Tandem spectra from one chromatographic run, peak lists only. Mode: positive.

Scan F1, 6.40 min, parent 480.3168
107.0868=10|119.0928=7|135.0770=7|149.0977=16|197.1199=41|211.1363=9|215.1851=7|231.0333=11|247.1127=7|248.1357=8|326.2816=7|365.2877=7|437.3353=8|480.3149=100.

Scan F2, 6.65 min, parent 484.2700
196.1116=11|197.1179=100|198.1214=14.

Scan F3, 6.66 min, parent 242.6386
131.0453=5|146.0618=7|181.0877=6|182.0954=23|183.1023=100|184.1060=11|196.1113=7|197.1172=63|198.1181=9.

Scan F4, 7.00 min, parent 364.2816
105.0874=6|132.9944=6|149.0111=10|178.0366=6|185.0901=8|194.9256=6|199.1393=6|227.1800=6|240.9939=6|264.2635=14|277.2967=7|321.3263=6|362.3055=9|364.2845=100.

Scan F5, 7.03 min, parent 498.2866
196.1119=5|197.1179=42|198.1207=5|210.1280=5|211.1339=100|212.1365=15|498.2863=27.

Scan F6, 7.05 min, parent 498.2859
196.1118=4|197.1181=51|198.1218=7|210.1277=7|211.1338=100|212.1375=17|498.2855=35.

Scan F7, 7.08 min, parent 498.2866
196.1120=13|197.1185=69|198.1217=15|210.1278=19|211.1344=100|212.1374=33|483.2627=4|498.2862=43.

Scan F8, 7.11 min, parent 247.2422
117.0584=5|146.0564=8|156.0894=4|166.0912=5|177.0793=5|182.0972=8|183.1003=5|195.0956=6|196.1128=27|197.1186=100|198.1262=14|210.1295=5|211.1336=26.

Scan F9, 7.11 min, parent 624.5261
323.2549=17|324.2601=4|477.9897=4|540.0077=12|558.0154=5|622.0294=100.

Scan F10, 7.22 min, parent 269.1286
181.0792=14|187.0900=10|194.0820=22|195.0894=22|196.1041=10|201.0903=22|202.1003=35|209.1066=100|210.1093=24|213.0897=10|216.1142=9|218.1124=19|222.0938=8|239.1198=23.

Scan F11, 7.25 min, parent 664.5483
106.0473=5|321.2397=83|322.2417=15|365.1355=18|365.2693=18|366.2972=51|366.3390=5|367.2260=16|367.2809=100|368.2819=27|369.2312=11|369.2670=6|370.2970=5|646.4353=5.

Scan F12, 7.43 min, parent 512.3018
196.1111=4|197.1186=30|198.1218=4|210.1279=10|211.1338=100|212.1366=16|239.1665=5|512.3015=25.

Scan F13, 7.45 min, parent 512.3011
196.1118=6|197.1173=30|198.1205=5|210.1277=11|211.1337=100|212.1370=14|239.1641=5|512.3006=20.

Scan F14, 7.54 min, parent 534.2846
105.0706=100|111.0416=9|119.0486=25|120.0508=7|121.0645=12|131.0845=5|163.1424=7|191.0168=5|249.1156=57|250.0909=6|250.1184=7|251.9151=5|369.1728=8|448.4628=5.

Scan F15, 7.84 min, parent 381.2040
116.9713=48|148.9608=40|149.0109=23|157.0168=25|170.9943=29|173.0117=27|174.9894=87|176.9917=23|177.0075=26|185.0117=26|189.0039=100|191.0041=32|313.1458=24|353.1832=24.

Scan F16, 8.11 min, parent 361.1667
130.9994=38|132.9964=22|140.9819=11|149.0099=37|165.0195=11|177.0191=14|182.9998=14|183.0327=11|185.0110=100|186.0137=11|187.0076=35|189.0044=9|203.0198=44|205.0500=9.

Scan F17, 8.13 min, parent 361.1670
131.0008=45|140.9849=28|149.0105=27|158.9924=15|166.9997=15|170.9969=34|174.9907=41|179.0331=16|185.0107=100|187.0073=22|189.0037=40|201.0013=13|203.0215=30|209.0125=21.

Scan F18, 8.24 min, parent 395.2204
116.9827=21|148.9611=22|170.9942=42|173.0081=29|174.9909=92|176.9860=30|177.0053=33|181.0523=24|185.0119=27|189.0057=100|191.0049=22|191.0200=23|199.0249=23|203.0197=23.

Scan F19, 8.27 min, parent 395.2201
116.9700=18|130.9993=19|148.9622=26|156.9791=16|157.0157=17|158.9946=19|170.9951=31|174.9887=100|176.9852=33|177.0041=32|185.0123=21|189.0059=83|191.0197=21|203.0184=26.

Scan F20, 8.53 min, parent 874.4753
210.1277=10|211.1344=100|212.1367=20.

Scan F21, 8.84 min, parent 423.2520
148.9610=26|157.0159=30|167.0368=41|170.9957=65|173.0113=51|174.9904=100|176.9855=26|177.0040=29|181.0549=25|189.0048=70|191.0032=29|199.0259=44|203.0241=30|377.2165=27.

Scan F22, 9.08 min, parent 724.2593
667.1999=7|669.1988=5|683.2320=100|684.2410=32|685.2333=51|686.2328=6.

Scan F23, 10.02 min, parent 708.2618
333.0648=6|651.2049=10|653.2131=5|667.2365=100|668.2395=43|668.7294=5|669.2336=46|670.2343=14|671.2264=6|685.2512=6|686.2479=4|687.2477=6.

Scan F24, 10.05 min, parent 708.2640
225.0683=6|283.1171=6|333.0744=10|363.8892=6|415.1072=8|471.3384=13|651.1995=26|653.2078=11|667.2371=100|668.2397=35|669.2362=32|670.2534=10|672.2217=6|687.2399=6.

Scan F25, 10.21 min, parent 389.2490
132.9842=6|150.0266=6|162.0515=10|164.9812=5|182.9127=5|184.8854=6|213.0097=6|255.1346=5|280.8993=6|329.1459=7|347.9905=5|387.2391=11|387.2741=11|389.2494=100.

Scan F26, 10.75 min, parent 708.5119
439.2051=15|495.2637=100|496.2722=31|551.3294=83|552.3326=34|607.3917=95|608.3922=38|609.3989=8|663.4536=71|664.4570=28|665.4631=9|706.1501=10|706.4790=10|706.8183=10.

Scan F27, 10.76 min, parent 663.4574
307.1155=4|325.2099=5|383.1438=13|439.1992=30|440.2137=6|495.2652=100|496.2645=35|497.2628=5|551.3286=94|552.3384=15|553.3282=8|553.4000=4|607.3903=38|608.3906=15.

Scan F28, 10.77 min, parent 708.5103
439.1986=12|495.2651=98|496.2694=41|551.3289=90|552.3314=49|607.3879=100|608.3951=39|609.3975=10|663.4505=41|664.4525=24|665.4506=7|706.1407=11|706.4827=10|706.8176=10.

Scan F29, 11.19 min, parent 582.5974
151.0852=6|163.0847=6|176.0668=4|281.2918=23|282.2779=100|283.2807=19|295.2054=6|299.3048=27|300.3080=6|315.1886=4|378.8218=5|384.1009=5|537.5364=10|539.5361=5.

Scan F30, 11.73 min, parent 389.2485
151.9805=7|154.0565=5|162.0439=5|165.0510=7|170.9635=7|189.0101=5|210.1111=5|218.9220=6|240.1108=6|257.1357=6|386.2961=6|387.2296=18|387.2678=9|389.2494=100.

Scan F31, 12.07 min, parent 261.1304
91.0582=5|94.0679=6|136.0742=6|160.0863=5|161.1000=9|164.0775=5|174.1004=6|177.1120=9|201.1005=5|203.1009=5|216.1880=6|220.1418=5|246.1606=5|261.1305=100.

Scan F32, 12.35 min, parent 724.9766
582.0179=10|602.0308=7|637.9504=5|663.9422=4|681.9501=8|683.9527=20|685.9528=7|701.9611=100|702.9648=13|703.9619=34|704.9581=5|711.9619=15.

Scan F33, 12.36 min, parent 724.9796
582.0209=7|619.9429=4|622.0309=5|637.9513=6|663.9465=5|681.9545=13|683.9471=19|685.9462=10|701.9639=100|702.9611=15|703.9589=39|704.9639=5|711.9579=17|713.9558=5.

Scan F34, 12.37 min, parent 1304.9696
683.9515=18|685.9495=6|701.9616=100|702.9645=15|703.9617=48|704.9656=6|711.9589=10|713.9521=5|1304.9717=16.

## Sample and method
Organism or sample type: Mus musculus
Instrument: impact
Run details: extract: methanol-water (1:1); health: healthy; method: C18 RP-UHPLC, Bruker Maxis Impact, positive ESI; material: caecum tissue
Project: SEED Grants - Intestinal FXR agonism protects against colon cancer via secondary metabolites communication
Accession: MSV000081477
